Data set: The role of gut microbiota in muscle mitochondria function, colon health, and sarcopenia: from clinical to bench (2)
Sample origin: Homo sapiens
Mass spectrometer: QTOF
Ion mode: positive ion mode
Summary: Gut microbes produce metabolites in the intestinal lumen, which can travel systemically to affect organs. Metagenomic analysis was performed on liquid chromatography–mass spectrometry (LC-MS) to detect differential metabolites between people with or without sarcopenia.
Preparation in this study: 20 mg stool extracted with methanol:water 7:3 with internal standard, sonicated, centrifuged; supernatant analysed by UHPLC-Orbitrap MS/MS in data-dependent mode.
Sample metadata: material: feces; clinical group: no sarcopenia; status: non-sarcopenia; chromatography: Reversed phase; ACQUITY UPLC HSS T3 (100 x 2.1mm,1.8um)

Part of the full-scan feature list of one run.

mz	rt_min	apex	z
210.1	1.11	2.7e3	-
124.0	1.12	5.6e3	-
150.1	1.12	2.5e3	-
186.1	1.12	2.2e3	-
132.1	1.12	3.7e4	1
136.1	1.12	1.1e4	1
182.1	1.12	8.7e3	1
137.0	1.12	8.6e3	1
204.1	1.12	6.8e3	1
124.0	1.12	6.2e3	-
224.1	1.12	4.6e3	1
70.1	1.12	4.3e3	-
136.1	1.12	4.1e3	-
147.1	1.12	3.6e3	-
164.1	1.12	2.7e3	-
226.1	1.12	2.3e3	-
162.1	1.12	2.0e3	-
175.1	1.13	9.2e3	1
157.1	1.13	4.6e3	-
69.1	1.13	3.1e3	-
180.1	1.13	2.9e3	-
200.1	1.13	2.6e3	1
229.1	1.13	2.3e3	-
212.1	1.13	2.2e3	1
137.0	1.14	5.6e3	1
215.1	1.15	4.8e3	1
186.1	1.15	3.0e3	1
99.0	1.16	2.0e4	-
165.1	1.16	5.7e3	1
247.1	1.16	2.0e3	1
215.1	1.17	5.5e3	1
180.1	1.17	4.0e3	1
252.0	1.17	2.4e3	-
153.0	1.17	2.0e4	-
125.0	1.17	6.4e3	-
133.1	1.17	4.1e3	-
97.0	1.17	3.2e3	-
170.1	1.17	2.8e3	-
160.1	1.18	1.1e4	-
114.1	1.18	2.1e3	-
144.1	1.19	2.8e3	-
159.1	1.19	2.3e3	-
86.1	1.20	1.7e5	1
132.1	1.20	1.6e5	-
230.1	1.20	2.9e3	-
125.0	1.20	2.6e3	-
198.2	1.20	2.1e3	1
261.1	1.20	1.9e3	-
128.1	1.21	1.9e3	-
160.1	1.22	8.3e3	-
142.1	1.22	6.5e3	1
346.2	1.22	2.0e3	1
229.2	1.22	1.9e3	-
196.1	1.23	4.7e3	-
190.2	1.23	2.7e3	-
189.2	1.24	6.4e4	1
161.0	1.24	2.3e3	-
174.1	1.25	1.4e4	-
240.1	1.25	8.1e3	-
142.1	1.25	5.0e3	-
171.1	1.26	2.6e4	1
84.1	1.26	8.7e3	1
282.1	1.26	2.3e3	-
189.2	1.27	1.1e5	1
196.1	1.27	8.7e3	1
102.1	1.27	3.2e3	-
217.2	1.27	1.9e3	-
264.1	1.27	4.9e3	1
270.1	1.27	2.1e3	-
184.1	1.27	1.8e3	-
172.1	1.28	5.2e3	1
264.1	1.29	6.8e3	1
121.1	1.30	4.1e3	1
111.1	1.31	2.7e3	-
172.1	1.32	3.0e3	1
212.1	1.32	1.9e3	-
99.0	1.33	3.7e4	-
159.0	1.33	2.4e3	-
923.0	1.36	1.7e4	-
160.1	1.36	6.7e3	-
227.1	1.37	3.2e3	1
165.1	1.37	3.4e3	-
110.1	1.37	1.9e3	-
160.1	1.39	6.6e3	-
225.1	1.42	3.0e4	1
143.1	1.42	2.7e3	-
204.1	1.42	2.2e3	1
217.2	1.43	3.5e3	-
170.1	1.44	1.9e4	-
160.1	1.44	2.8e3	-
203.1	1.45	4.0e4	1
185.1	1.45	3.3e4	1
126.1	1.45	6.6e3	1
427.3	1.45	4.2e3	1
99.0	1.46	4.0e4	-
112.1	1.46	3.6e3	-
241.1	1.46	2.4e3	-
95.1	1.49	7.0e3	1
182.1	1.50	8.0e4	1
99.0	1.50	4.9e4	-
